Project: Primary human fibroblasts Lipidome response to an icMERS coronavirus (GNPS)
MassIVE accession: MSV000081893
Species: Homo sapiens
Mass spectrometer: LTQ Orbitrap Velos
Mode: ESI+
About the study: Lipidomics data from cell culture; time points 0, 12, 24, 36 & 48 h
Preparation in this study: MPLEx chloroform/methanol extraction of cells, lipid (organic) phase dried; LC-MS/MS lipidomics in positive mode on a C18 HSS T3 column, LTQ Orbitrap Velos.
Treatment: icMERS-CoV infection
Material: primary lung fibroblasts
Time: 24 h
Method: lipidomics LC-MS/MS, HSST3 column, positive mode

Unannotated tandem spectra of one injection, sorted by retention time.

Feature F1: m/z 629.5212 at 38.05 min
m/z 629.5200 : 999, 614.4964 : 18, 543.4598 : 82, 517.3959 : 408, 487.3974 : 29, 475.3976 : 70, 461.3335 : 29, 431.3353 : 207, 363.2733 : 18.

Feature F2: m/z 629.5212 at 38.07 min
m/z 543.5352 : 142, 517.4354 : 999, 487.4706 : 72, 461.3953 : 49, 431.3810 : 181.

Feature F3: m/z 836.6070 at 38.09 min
m/z 819.7003 : 289, 749.6090 : 72, 651.6562 : 137, 487.3719 : 55, 227.8663 : 67, 227.1439 : 999.

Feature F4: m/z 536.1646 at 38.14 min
m/z 415.0352 : 189, 359.0273 : 141, 344.9750 : 308, 341.0168 : 76, 326.9644 : 77, 299.0608 : 999, 281.0502 : 613, 239.0940 : 69, 225.0420 : 76, 223.0627 : 86, 221.0833 : 109, 167.0549 : 190, 149.0443 : 630.

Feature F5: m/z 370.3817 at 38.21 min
m/z 353.3212 : 88, 352.3880 : 999, 335.4175 : 69, 325.3496 : 56, 323.3589 : 92, 314.3594 : 134, 124.1003 : 51.

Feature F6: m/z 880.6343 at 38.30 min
m/z 283.2622 : 138, 227.1995 : 999, 171.1372 : 130.

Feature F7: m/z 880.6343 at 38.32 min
m/z 863.6637 : 254, 793.6620 : 95, 283.2259 : 202, 227.1826 : 999.

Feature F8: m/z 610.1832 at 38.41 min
m/z 419.9942 : 78, 416.0363 : 123, 415.0349 : 49, 401.9835 : 112, 400.9838 : 58, 356.0693 : 999, 355.0688 : 668, 300.0611 : 154, 299.0609 : 186, 286.0090 : 171, 285.0089 : 267, 282.0508 : 80, 281.0507 : 104, 240.0949 : 86, 239.0939 : 155, 222.0842 : 115, 221.0835 : 252, 167.0548 : 58, 150.0434 : 43, 149.0445 : 195.

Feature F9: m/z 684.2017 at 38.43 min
m/z 429.0883 : 55, 418.9940 : 79, 400.9836 : 137, 359.0275 : 999, 355.0685 : 293, 342.9962 : 45, 341.0168 : 512, 324.9854 : 61, 299.0608 : 221, 285.0089 : 412, 281.0503 : 119, 266.9983 : 52, 239.0939 : 220, 225.0421 : 385, 223.0628 : 67, 221.0835 : 358, 167.0551 : 126, 149.0444 : 460.

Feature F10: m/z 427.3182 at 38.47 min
m/z 410.4108 : 243, 409.3820 : 999, 397.4597 : 91, 391.4487 : 91, 381.4624 : 52, 371.3992 : 474, 369.3375 : 70, 367.3580 : 162, 353.3163 : 80, 343.3621 : 54, 329.3690 : 76, 327.3334 : 677, 315.3101 : 690, 301.3255 : 67, 297.2676 : 155, 295.3022 : 45, 287.2008 : 342, 283.3299 : 40, 269.2307 : 750, 217.2284 : 192, 211.2349 : 47, 203.2025 : 107, 201.2540 : 47, 185.1265 : 266, 129.0693 : 147.

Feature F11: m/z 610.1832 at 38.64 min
m/z 418.9938 : 69, 415.0353 : 93, 400.9835 : 109, 355.0686 : 999, 344.9751 : 45, 299.0608 : 222, 285.0087 : 276, 281.0504 : 132, 239.0940 : 151, 221.0834 : 250, 167.0549 : 49, 149.0444 : 166.

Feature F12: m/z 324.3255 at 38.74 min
m/z 307.2942 : 307, 306.2316 : 999, 293.2609 : 103, 292.2982 : 67, 289.3223 : 72, 288.3377 : 125, 275.2132 : 187, 268.3160 : 221, 264.2215 : 123, 255.1946 : 80, 254.3091 : 112, 240.1993 : 113, 237.2237 : 60, 226.2801 : 122, 222.1140 : 49, 212.2517 : 51, 198.1915 : 100, 181.1302 : 72, 156.1783 : 114, 142.1270 : 58, 139.1411 : 92, 125.0921 : 105, 123.1162 : 63.
